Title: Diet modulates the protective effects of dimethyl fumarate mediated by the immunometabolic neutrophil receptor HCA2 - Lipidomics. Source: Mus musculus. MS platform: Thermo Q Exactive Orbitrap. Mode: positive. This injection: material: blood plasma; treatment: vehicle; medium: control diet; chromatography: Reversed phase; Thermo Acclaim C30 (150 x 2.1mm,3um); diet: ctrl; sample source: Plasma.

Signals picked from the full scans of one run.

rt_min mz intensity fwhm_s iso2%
1.58 552.3259 5.0e5 8 -
1.58 531.1258 4.6e5 14 -
1.58 526.1705 4.5e5 9 -
1.58 776.9964 4.4e5 14 -
1.58 669.3205 4.1e5 11 -
1.58 464.2799 2.7e5 9 -
1.61 302.1476 1.9e6 11 -
1.61 289.1050 1.2e6 11 -
1.61 369.2011 1.2e6 16 -
1.61 350.1473 9.8e5 8 -
1.61 389.1549 9.4e5 14 -
1.61 865.0490 8.7e5 11 -
1.61 536.3312 6.7e5 23 -
1.61 405.1281 6.4e5 11 -
1.61 871.3351 5.3e5 11 -
1.61 534.3148 4.7e5 13 -
1.61 771.4817 4.6e5 13 -
1.61 410.2873 4.5e5 9 -
1.61 641.0765 4.2e5 11 -
1.61 996.1278 3.6e5 26 -
1.61 705.2970 3.2e5 8 -
1.61 683.0654 3.0e5 21 -
1.65 582.1960 4.5e6 13 93
1.65 586.1897 1.5e6 13 -
1.65 605.1222 1.1e6 11 47
1.65 603.1250 9.7e5 13 -
1.65 587.1515 8.5e5 11 86
1.65 620.1694 5.4e5 11 -
1.65 821.5241 4.8e5 16 -
1.65 518.3204 4.5e5 11 -
1.65 386.2873 4.5e5 9 -
1.65 974.1473 4.3e5 23 -
1.65 591.1457 3.9e5 11 -
1.65 538.3469 3.8e5 16 -
1.65 264.1939 3.7e5 9 -
1.65 1012.0982 3.6e5 20 -
1.65 626.7363 3.2e5 13 -
1.65 625.1252 3.1e5 11 -
1.65 323.1805 3.1e5 17 -
1.65 697.4445 2.8e5 17 -
1.68 316.1633 1.6e6 11 -
1.68 368.2769 7.3e5 12 -
1.68 618.1726 5.0e5 11 -
1.68 514.3497 4.7e5 9 -
1.68 769.4441 4.0e5 16 -
1.68 772.4837 3.9e5 11 -
1.68 698.0250 3.2e5 46 -
1.68 639.1007 3.0e5 11 -
1.68 275.1236 2.7e5 9 -
1.68 1056.0614 2.6e5 12 -
1.73 344.2769 8.9e5 11 -
1.73 753.4708 8.9e5 23 -
1.73 761.3223 8.0e5 13 45
1.73 734.3851 5.0e5 12 -
1.73 877.5539 4.5e5 23 -
1.73 756.3672 4.3e5 13 -
1.73 560.3304 3.7e5 27 -
1.73 611.3127 3.7e5 13 -
1.73 739.3398 3.6e5 12 -
1.73 349.0148 3.2e5 48 -
1.73 797.2988 2.7e5 14 -
1.73 1034.0796 2.5e5 22 -
1.73 856.0424 2.4e5 25 -
1.73 846.8634 2.2e5 16 -
1.77 358.1982 1.7e6 10 -
1.77 409.2528 1.3e6 14 -
1.77 379.1274 1.1e6 10 -
1.77 425.2265 1.1e6 12 -
1.77 513.2746 4.1e5 10 -
1.77 584.3306 3.4e5 18 -
1.77 697.1239 3.2e5 12 -
1.77 366.1242 3.0e5 8 -
1.80 674.1974 1.7e6 14 -
1.80 636.1605 6.9e5 12 -
1.80 635.1535 6.1e5 12 -
1.80 411.2687 4.4e5 18 -
1.80 388.3023 3.4e5 12 -
1.82 676.1944 2.5e6 14 43
1.82 540.3617 5.7e5 13 -
1.82 704.0410 3.7e5 39 -
1.82 712.1712 3.3e5 11 -
1.82 853.3228 3.0e5 13 66
1.82 680.1882 2.8e5 9 -
1.82 635.7440 2.5e5 22 -
1.82 650.4195 2.4e5 35 -
1.82 679.7701 2.4e5 10 -
1.82 596.2725 2.4e5 13 -
1.82 714.1678 2.2e5 11 -
1.85 394.2917 6.0e5 10 -
1.85 848.3680 3.5e5 15 90
1.85 703.3147 2.9e5 13 -
1.85 621.0689 2.3e5 26 -
1.89 370.2918 2.8e6 12 -
1.89 337.2317 4.4e5 14 -
1.89 655.2712 4.1e5 25 -
1.89 438.3174 2.2e5 12 -
1.92 834.5359 4.7e5 19 -
1.92 878.5617 4.5e5 18 -
1.92 901.0763 3.7e5 22 -
1.92 415.2012 3.3e5 8 -
